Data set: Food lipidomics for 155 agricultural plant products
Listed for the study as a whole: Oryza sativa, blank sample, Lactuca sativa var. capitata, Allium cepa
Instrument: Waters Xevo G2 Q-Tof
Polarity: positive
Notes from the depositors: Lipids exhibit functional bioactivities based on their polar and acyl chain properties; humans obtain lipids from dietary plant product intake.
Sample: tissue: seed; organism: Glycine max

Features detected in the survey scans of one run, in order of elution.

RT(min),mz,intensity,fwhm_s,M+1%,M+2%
12.88,874.7822,1.2e3,5,-,-
12.88,183.1042,1.1e3,4,-,-
12.88,246.1695,7.1e2,4,-,-
12.88,227.2013,7.1e2,3,-,-
12.88,169.1147,5.8e2,3,-,-
12.88,141.0935,5.3e2,2,-,-
12.88,127.0766,5.3e2,13,-,-
12.88,898.7837,2.4e3,6,-,-
12.88,900.7951,1.4e3,5,65,-
12.88,712.4742,7.1e2,3,-,-
12.88,717.5183,6.1e2,5,-,-
12.88,235.1750,5.4e2,2,-,-
12.89,209.1185,8.1e2,2,-,-
12.89,139.0530,6.6e2,3,-,-
12.89,130.1593,6.5e2,5,-,-
12.89,199.1002,5.9e2,4,-,-
12.89,139.0443,5.3e2,8,-,-
12.90,715.4982,1.8e3,2,-,-
12.90,391.2831,1.5e3,3,-,-
12.90,718.5254,7.7e2,2,-,-
12.90,134.1176,6.8e2,2,-,-
12.90,213.1165,1.3e3,3,-,-
12.90,712.4985,1.0e3,1,-,-
12.90,695.4557,7.7e2,3,36,-
12.90,114.0910,5.8e2,1,-,-
12.90,269.1369,1.2e3,3,-,-
12.90,149.0241,7.4e2,9,-,-
12.91,255.1600,6.8e2,2,-,-
12.91,165.0958,6.1e2,1,-,-
12.91,211.1330,1.4e3,14,-,-
12.91,717.5286,9.2e2,4,-,-
12.91,167.1080,7.8e2,7,-,-
12.91,245.1376,7.1e2,5,-,-
12.91,193.1435,6.8e2,3,-,-
12.92,716.5141,1.6e3,6,-,-
12.92,156.0761,1.1e3,4,-,-
12.92,213.1127,9.8e2,6,-,-
12.92,175.1221,5.5e2,3,-,-
12.92,213.1532,1.0e3,3,-,-
12.92,288.1823,8.9e2,5,-,-
12.92,149.0200,6.6e2,4,-,-
12.92,688.4900,6.1e2,2,-,-
12.93,113.0615,7.5e2,2,-,-
12.93,712.4866,1.2e3,3,-,-
12.93,187.1005,6.4e2,2,-,-
12.93,276.1422,5.3e2,5,-,-
12.93,228.1948,1.4e3,2,-,-
12.93,185.1163,8.6e2,6,-,-
12.93,239.1212,5.7e2,2,-,-
12.93,262.1643,5.4e2,3,-,-
12.94,279.1572,1.2e3,5,-,-
12.94,190.9603,9.9e2,2,-,-
12.94,123.0816,9.0e2,11,-,-
12.94,253.1480,5.6e2,2,-,-
12.94,255.1559,7.8e2,3,-,-
12.94,225.1092,6.5e2,4,-,-
12.94,695.4658,5.6e2,1,-,-
12.95,691.4991,1.1e3,5,-,-
12.95,156.0797,8.5e2,4,-,-
12.95,244.1554,8.3e2,5,-,-
12.95,225.1130,7.8e2,2,-,-
12.95,139.0747,5.3e2,5,-,-
12.95,223.1307,7.7e2,2,-,-
12.96,251.1852,1.0e3,4,-,-
12.96,185.0842,9.0e2,2,-,-
12.96,231.1188,7.7e2,3,-,-
12.96,201.1148,7.1e2,2,-,-
12.96,283.1559,6.3e2,4,-,-
12.97,209.1148,1.2e3,3,-,-
12.97,103.1129,6.0e2,3,-,-
12.97,716.5180,1.3e3,3,-,-
12.97,211.0977,8.6e2,3,-,-
12.97,119.0899,7.2e2,6,-,-
12.97,197.1155,6.4e2,3,-,-
12.97,155.1059,9.8e2,4,-,-
12.97,129.1028,9.4e2,7,-,-
12.97,213.1476,8.1e2,7,-,-
12.97,244.1519,6.0e2,3,-,-
12.98,228.1947,1.4e3,5,-,-
12.98,229.1439,1.1e3,4,-,-
12.98,279.0958,9.9e2,2,-,-
12.98,125.0945,5.2e2,2,-,-
12.99,200.0582,6.4e2,4,-,-
12.99,688.4822,5.9e2,1,-,-
12.99,157.0861,8.6e2,8,-,-
12.99,201.1116,7.2e2,3,-,-
13.00,327.1800,8.6e2,2,-,-
13.00,718.5255,8.4e2,7,-,-
13.00,135.1022,5.3e2,2,-,-
13.00,253.1437,5.6e2,3,-,-
13.00,279.1641,9.8e2,3,-,-
13.00,213.1431,5.5e2,2,-,-
13.01,139.0455,9.9e2,2,-,-
13.01,171.1484,9.3e2,4,-,-
13.01,245.1354,8.5e2,2,-,-
13.01,318.1867,7.7e2,3,-,-
13.01,239.1279,6.9e2,9,-,-
13.01,246.1707,6.7e2,4,-,-
13.01,171.0630,6.3e2,2,-,-
13.01,262.1604,5.9e2,3,-,-
